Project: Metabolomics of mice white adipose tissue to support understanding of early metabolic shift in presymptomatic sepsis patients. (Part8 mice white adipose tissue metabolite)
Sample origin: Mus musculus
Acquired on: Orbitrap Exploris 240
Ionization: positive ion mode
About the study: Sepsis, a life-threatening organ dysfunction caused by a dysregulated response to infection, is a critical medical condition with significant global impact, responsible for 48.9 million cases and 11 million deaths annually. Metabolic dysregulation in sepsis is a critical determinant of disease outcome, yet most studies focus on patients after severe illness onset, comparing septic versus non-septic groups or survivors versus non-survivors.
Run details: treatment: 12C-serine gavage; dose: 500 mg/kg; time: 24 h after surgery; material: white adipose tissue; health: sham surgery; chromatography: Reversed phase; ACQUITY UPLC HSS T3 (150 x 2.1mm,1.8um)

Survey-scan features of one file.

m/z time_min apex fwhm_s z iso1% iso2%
141.158 4.04 2.5e6 6 - - -
95.153 4.04 1.4e6 6 1 5 2
118.086 4.14 1.2e6 9 - - -
118.086 4.18 1.1e6 5 - - -
117.959 4.19 1.6e6 19 - - -
222.112 4.22 3.4e6 5 1 12 -
118.086 4.27 1.0e6 3 - - -
137.046 4.28 1.8e7 4 1 5 -
159.028 4.28 1.3e6 3 1 6 -
224.128 4.30 2.2e7 6 1 13 1
80.049 4.30 2.7e6 9 1 6 -
248.149 4.30 1.7e6 3 1 11 -
118.086 4.33 1.1e6 6 - - -
117.959 4.36 1.4e6 74 - - -
80.049 4.37 2.2e6 20 - - -
167.091 4.37 7.6e5 10 1 8 -
139.050 4.37 6.8e5 4 1 7 -
118.086 4.43 1.0e6 6 - - -
158.154 4.45 2.2e6 4 1 10 -
202.180 4.52 4.3e7 3 1 12 1
118.086 4.52 1.0e6 4 - - -
248.149 4.55 9.6e5 3 1 10 -
153.041 4.56 6.3e5 3 - - -
118.086 4.60 1.1e6 4 - - -
171.149 4.61 1.9e7 3 1 9 -
113.035 4.61 1.8e6 3 - - -
267.059 4.61 1.6e6 3 1 10 -
118.086 4.72 1.1e6 16 - - -
123.055 4.73 2.5e7 3 1 6 -
132.958 4.73 7.8e5 30 - - -
185.165 4.74 5.0e6 3 1 10 -
194.118 4.76 8.2e6 7 1 12 1
219.712 4.78 2.7e6 3 2 26 -
218.139 4.79 5.9e6 3 1 11 1
132.958 4.86 7.8e5 7 - - -
252.159 4.87 9.8e5 10 1 17 -
172.133 4.90 1.3e6 4 1 9 -
118.086 4.98 1.0e6 15 - - -
132.958 5.05 9.8e5 13 1 3 -
137.046 5.06 2.7e7 3 1 5 -
269.088 5.06 7.3e6 3 1 11 1
291.070 5.06 5.4e6 3 1 10 1
537.169 5.06 2.1e6 2 - - -
307.044 5.06 1.3e6 3 1 11 7
559.151 5.06 8.8e5 2 - - -
262.165 5.06 7.5e5 3 1 12 -
284.099 5.12 1.5e6 3 1 10 -
152.057 5.12 1.3e6 3 1 5 -
151.096 5.15 3.3e6 3 1 6 -
89.060 5.15 1.2e6 3 1 4 -
80.049 5.17 7.6e5 6 - - -
132.958 5.18 9.3e5 3 - - -
243.183 5.20 8.2e5 3 2 28 -
244.191 5.22 7.7e5 3 - - -
208.133 5.24 1.3e6 5 1 12 -
223.117 5.30 1.1e6 23 1 12 -
132.958 5.30 1.0e6 9 - - -
192.138 5.33 8.9e5 5 1 12 -
302.196 5.33 7.1e5 3 - - -
153.041 5.34 7.3e5 3 - - -
268.104 5.39 2.5e6 3 1 10 -
243.183 5.41 8.1e6 3 2 29 -
485.358 5.41 1.6e6 3 1 30 -
132.958 5.41 1.1e6 7 - - -
118.086 5.45 1.0e6 19 - - -
252.159 5.50 7.4e5 6 1 17 -
174.136 5.52 1.6e8 3 1 9 1
128.131 5.52 5.3e7 3 - - -
127.125 5.52 1.1e7 3 1 3 2
196.118 5.52 3.9e6 3 1 9 -
574.313 5.52 2.6e6 3 1 34 12
157.110 5.52 2.5e6 3 1 13 -
274.061 5.52 1.4e6 3 1 12 12
401.185 5.52 1.4e6 3 1 19 21
573.306 5.52 1.3e6 3 - - -
156.104 5.52 1.1e6 3 - - -
347.266 5.52 9.6e5 3 - - -
746.435 5.52 9.3e5 3 1 59 -
137.087 5.52 9.0e5 3 - - -
601.273 5.52 8.8e5 2 2 56 -
596.295 5.52 6.3e5 3 - - -
175.134 5.52 6.3e5 2 - - -
173.130 5.53 9.4e6 3 - - -
126.118 5.53 7.9e5 3 - - -
232.154 5.54 1.4e6 3 - - -
166.086 5.58 9.9e5 3 - - -
232.154 5.62 8.4e6 3 1 12 -
132.958 5.62 1.1e6 14 - - -
243.183 5.63 1.1e7 3 2 30 -
485.359 5.63 1.8e6 3 1 27 -
316.212 5.64 1.8e6 3 1 16 -
302.196 5.66 1.9e6 3 1 16 -
195.123 5.68 1.1e7 4 1 9 1
89.060 5.68 1.2e6 4 1 4 -
133.086 5.68 1.1e6 4 - - -
118.086 5.69 1.0e6 12 - - -
118.086 5.75 1.0e6 9 - - -
384.772 5.76 2.4e6 4 2 46 -
256.850 5.76 6.5e5 4 3 45 -
80.049 5.77 6.6e5 57 - - -
220.118 5.80 5.5e6 3 1 10 -
132.958 5.80 1.1e6 9 - - -
221.170 5.83 1.0e6 3 2 27 -
132.958 5.89 1.3e6 6 - - -
300.217 5.89 9.1e5 3 1 17 -
384.772 5.90 2.8e6 3 2 47 -
256.850 5.90 1.0e6 3 3 54 -
316.212 5.91 1.2e7 3 1 18 2
253.128 5.93 9.5e5 3 1 11 -
132.958 6.00 1.2e6 3 - - -
239.149 6.01 2.0e7 3 1 11 1
256.175 6.01 1.7e6 3 1 13 -
133.086 6.01 1.1e6 3 - - -
89.060 6.01 6.5e5 3 - - -
132.958 6.06 1.2e6 4 - - -
300.199 6.10 2.7e6 4 2 33 -
599.390 6.11 1.6e6 4 1 33 8
225.121 6.13 6.5e5 5 1 11 -
159.065 6.16 4.3e6 4 1 7 -
199.058 6.16 1.9e6 5 1 8 -
314.181 6.16 7.3e5 3 1 14 -
316.212 6.17 2.1e7 3 1 17 2
117.055 6.19 1.7e6 4 1 5 -
155.154 6.21 7.6e6 3 1 11 -
300.200 6.22 9.3e6 3 2 19 -
283.175 6.22 6.3e6 3 1 13 2
599.390 6.22 1.8e6 3 1 34 6
246.170 6.28 8.1e5 3 1 12 -
441.788 6.32 2.6e6 3 2 51 -
358.207 6.32 8.3e5 3 1 17 -
294.861 6.32 6.2e5 3 3 48 -
130.159 6.35 2.8e6 3 1 8 -
114.091 6.36 6.0e6 3 1 6 -
344.228 6.37 6.3e6 3 1 15 2
327.201 6.37 2.0e6 3 1 16 -
272.186 6.38 1.7e6 3 1 15 -
402.233 6.43 1.0e6 4 1 17 -
583.377 6.48 7.1e5 6 2 66 -
189.073 6.48 7.0e5 46 - - -
388.254 6.49 7.9e6 3 1 21 3
205.083 6.49 9.9e5 4 1 11 -
117.070 6.49 8.7e5 4 1 10 -
371.227 6.49 7.8e5 3 - - -
430.244 6.50 9.0e5 3 1 27 -
227.175 6.51 3.8e6 3 1 13 -
185.078 6.51 1.0e6 3 - - -
145.086 6.51 8.2e5 3 - - -
174.149 6.53 8.6e5 3 1 10 -
446.260 6.53 7.5e5 3 1 16 -
252.166 6.57 7.4e5 3 2 28 -
432.280 6.58 4.6e6 3 1 20 4
331.989 6.61 1.2e6 3 3 66 -
490.286 6.61 7.5e5 3 1 20 6
476.306 6.66 3.8e6 3 - - -
207.057 6.67 3.7e7 3 1 13 29
220.088 6.67 1.8e7 3 1 13 24
125.016 6.67 1.3e7 3 1 6 30
179.062 6.67 1.3e7 3 1 11 40
260.081 6.67 2.6e6 3 - - -
151.032 6.67 1.7e6 3 - - -
116.063 6.67 1.5e6 3 - - -
165.047 6.67 1.2e6 3 - - -
238.099 6.68 2.8e9 3 1 14 32
240.083 6.68 8.6e6 4 - - -
202.078 6.68 7.5e6 3 1 9 -
240.080 6.68 7.1e6 3 - - -
163.031 6.68 2.0e6 3 - - -
125.013 6.68 1.9e6 3 - - -
189.047 6.68 1.7e6 3 - - -
115.055 6.68 1.6e6 5 - - -
203.086 6.68 1.4e6 5 - - -
165.010 6.68 9.2e5 3 - - -
430.243 6.69 5.0e6 3 - - -
221.111 6.70 1.2e8 3 1 12 4
224.084 6.70 5.9e6 3 1 12 39
520.333 6.72 4.4e6 3 1 22 -
357.215 6.74 1.4e6 3 2 41 -
713.422 6.74 1.1e6 3 1 37 -
240.180 6.74 9.4e5 2 - - -
186.149 6.74 8.2e5 3 - - -
578.338 6.74 6.4e5 2 - - -
340.259 6.76 7.9e5 3 1 17 -
118.086 6.77 8.2e5 35 - - -
315.105 6.77 7.3e5 5 - - -
564.359 6.78 2.8e6 3 1 29 -
275.112 6.78 8.3e5 5 - - -
193.143 6.80 6.8e5 5 1 10 -
608.385 6.84 1.5e6 3 1 29 -
170.118 6.85 4.0e6 3 1 10 -
188.128 6.85 7.9e5 3 - - -
210.110 6.85 7.2e5 3 - - -
194.115 6.87 2.2e6 4 - - -
226.141 6.87 1.1e6 3 1 12 -
172.133 6.88 2.8e6 4 1 9 -
155.107 6.88 1.3e6 5 1 10 -
652.411 6.88 1.0e6 3 1 29 -
173.117 6.88 7.6e5 4 - - -
159.065 6.90 6.8e6 3 1 7 -
236.113 6.90 5.2e6 3 1 9 -
267.131 6.90 2.4e6 3 1 11 -
